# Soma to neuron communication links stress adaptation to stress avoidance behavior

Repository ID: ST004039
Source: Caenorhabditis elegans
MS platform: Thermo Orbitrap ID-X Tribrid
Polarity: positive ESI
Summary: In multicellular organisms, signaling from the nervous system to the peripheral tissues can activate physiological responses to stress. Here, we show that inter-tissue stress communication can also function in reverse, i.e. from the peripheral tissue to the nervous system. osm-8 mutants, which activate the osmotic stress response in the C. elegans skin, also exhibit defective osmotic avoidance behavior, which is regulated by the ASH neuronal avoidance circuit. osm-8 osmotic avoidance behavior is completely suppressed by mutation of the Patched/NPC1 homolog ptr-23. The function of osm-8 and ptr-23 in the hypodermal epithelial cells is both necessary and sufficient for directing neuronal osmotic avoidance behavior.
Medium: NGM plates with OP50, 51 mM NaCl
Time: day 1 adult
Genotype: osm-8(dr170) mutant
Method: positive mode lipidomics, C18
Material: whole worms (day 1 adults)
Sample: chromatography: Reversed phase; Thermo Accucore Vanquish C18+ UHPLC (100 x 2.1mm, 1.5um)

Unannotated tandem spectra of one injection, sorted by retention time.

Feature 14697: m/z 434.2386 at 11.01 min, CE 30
major [above 50% of base peak]: 88.112 | moderate [15-50%]: 340.917 / 169.087 / 56.984

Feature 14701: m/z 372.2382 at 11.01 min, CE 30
major [above 50% of base peak]: 88.112 / 83.090 | moderate [15-50%]: 341.885 / 72.021 / 146.035

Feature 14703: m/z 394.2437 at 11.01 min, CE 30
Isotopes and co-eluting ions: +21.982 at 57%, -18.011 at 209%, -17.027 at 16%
major [above 50% of base peak]: 309.664 / 233.818 / 151.060 / 69.210

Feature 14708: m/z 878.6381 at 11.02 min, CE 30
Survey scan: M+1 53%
major [above 50% of base peak]: 184.073 | minor [below 15%]: 820.589

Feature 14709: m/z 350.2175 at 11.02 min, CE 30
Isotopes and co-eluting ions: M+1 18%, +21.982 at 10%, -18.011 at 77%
major [above 50% of base peak]: 74.040 / 60.081 / 176.176 / 302.692 / 197.072 / 210.993 / 193.169 / 213.937 / 68.024 / 230.887 / 198.023 / 63.931 / 63.093 / 124.943 / 239.140 / 138.075 / 273.702 / 340.877

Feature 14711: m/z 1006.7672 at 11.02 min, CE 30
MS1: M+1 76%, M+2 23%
major [above 50% of base peak]: 1006.765 / 340.319 | moderate [15-50%]: 184.170 / 705.580 / 385.272 | minor [below 15%]: 659.506 / 623.501 / 724.444 / 906.664 / 202.109 / 250.283 / 572.820 / 331.898 / 836.608 / 539.492

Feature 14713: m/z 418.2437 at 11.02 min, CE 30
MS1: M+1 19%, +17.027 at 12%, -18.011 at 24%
major [above 50% of base peak]: 88.112 / 65.739 / 122.490 / 322.017 / 150.426 / 199.704 / 79.754

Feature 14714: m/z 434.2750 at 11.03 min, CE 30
major [above 50% of base peak]: 88.112 / 128.016 / 50.910 / 77.077 / 74.097

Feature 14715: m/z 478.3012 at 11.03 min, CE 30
major [above 50% of base peak]: 88.112 | moderate [15-50%]: 411.855 / 74.992 / 97.066

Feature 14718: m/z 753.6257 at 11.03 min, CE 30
major [above 50% of base peak]: 102.091 / 753.627 / 369.358 / 612.508 | moderate [15-50%]: 370.360 / 368.350 / 328.295 / 184.072 | minor [below 15%]: 629.620 / 689.779 / 438.973 / 631.078 / 458.029 / 629.069 / 83.949

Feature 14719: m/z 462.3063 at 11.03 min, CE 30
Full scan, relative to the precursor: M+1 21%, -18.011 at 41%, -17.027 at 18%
major [above 50% of base peak]: 390.085 / 354.694 / 145.868

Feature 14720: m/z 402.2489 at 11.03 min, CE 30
major [above 50% of base peak]: 88.112 / 102.128 / 101.875 / 349.373

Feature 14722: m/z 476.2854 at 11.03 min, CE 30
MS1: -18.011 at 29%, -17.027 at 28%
major [above 50% of base peak]: 88.112 / 325.348 / 415.053 / 61.995 / 399.478

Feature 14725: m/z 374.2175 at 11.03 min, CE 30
major [above 50% of base peak]: 88.112 | moderate [15-50%]: 161.040 / 216.918 / 156.188

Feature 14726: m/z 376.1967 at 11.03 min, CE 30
major [above 50% of base peak]: 102.091 / 113.060 / 368.353 / 123.117 / 88.112 / 369.353 / 135.950 | moderate [15-50%]: 123.081 / 111.081 / 68.087 / 172.827

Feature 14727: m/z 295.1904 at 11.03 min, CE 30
major [above 50% of base peak]: 200.829 / 94.779 / 292.399 / 50.317 / 73.359

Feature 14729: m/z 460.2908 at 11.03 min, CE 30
major [above 50% of base peak]: 159.065 / 88.112 / 383.318 / 171.450 / 276.661 | moderate [15-50%]: 63.357 / 93.841

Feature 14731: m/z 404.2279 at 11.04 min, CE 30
major [above 50% of base peak]: 88.112 | moderate [15-50%]: 315.071 / 327.711 / 56.743 / 116.239

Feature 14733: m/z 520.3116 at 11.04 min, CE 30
major [above 50% of base peak]: 468.882 / 60.035 / 75.992 / 500.347

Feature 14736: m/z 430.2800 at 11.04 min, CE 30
major [above 50% of base peak]: 88.112 / 341.178 / 102.128 / 360.049 / 109.917 / 332.319

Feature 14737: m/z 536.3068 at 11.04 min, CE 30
major [above 50% of base peak]: 222.850 / 205.018 / 293.054 / 111.930

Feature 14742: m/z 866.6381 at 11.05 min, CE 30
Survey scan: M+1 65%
major [above 50% of base peak]: 184.073 | minor [below 15%]: 808.593

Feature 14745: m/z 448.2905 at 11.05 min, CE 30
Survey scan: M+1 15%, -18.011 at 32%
major [above 50% of base peak]: 88.112 | moderate [15-50%]: 83.659 / 123.954 / 112.382 / 50.909

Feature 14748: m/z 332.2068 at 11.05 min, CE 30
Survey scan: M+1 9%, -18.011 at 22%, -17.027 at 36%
major [above 50% of base peak]: 101.911 / 140.465 / 56.792 / 98.672 / 131.466

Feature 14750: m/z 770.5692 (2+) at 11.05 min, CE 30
major [above 50% of base peak]: 184.073 | moderate [15-50%]: 185.077 | minor [below 15%]: 648.509 / 772.579 / 186.078 / 914.660

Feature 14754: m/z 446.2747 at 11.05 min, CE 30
major [above 50% of base peak]: 88.112 / 121.053 / 131.793

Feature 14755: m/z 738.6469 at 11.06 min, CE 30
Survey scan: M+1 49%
major [above 50% of base peak]: 184.073

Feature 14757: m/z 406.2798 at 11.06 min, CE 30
major [above 50% of base peak]: 88.112 / 128.898 / 363.665 / 60.953 / 179.145

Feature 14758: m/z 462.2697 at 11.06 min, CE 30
major [above 50% of base peak]: 88.112 / 445.702 / 373.687 / 75.017 / 304.292

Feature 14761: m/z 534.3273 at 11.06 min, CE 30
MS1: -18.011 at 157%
major [above 50% of base peak]: 241.338 / 467.251 / 445.814 / 84.608 / 67.435 / 191.410 / 126.512 / 140.103 / 142.425 / 109.387 / 265.676
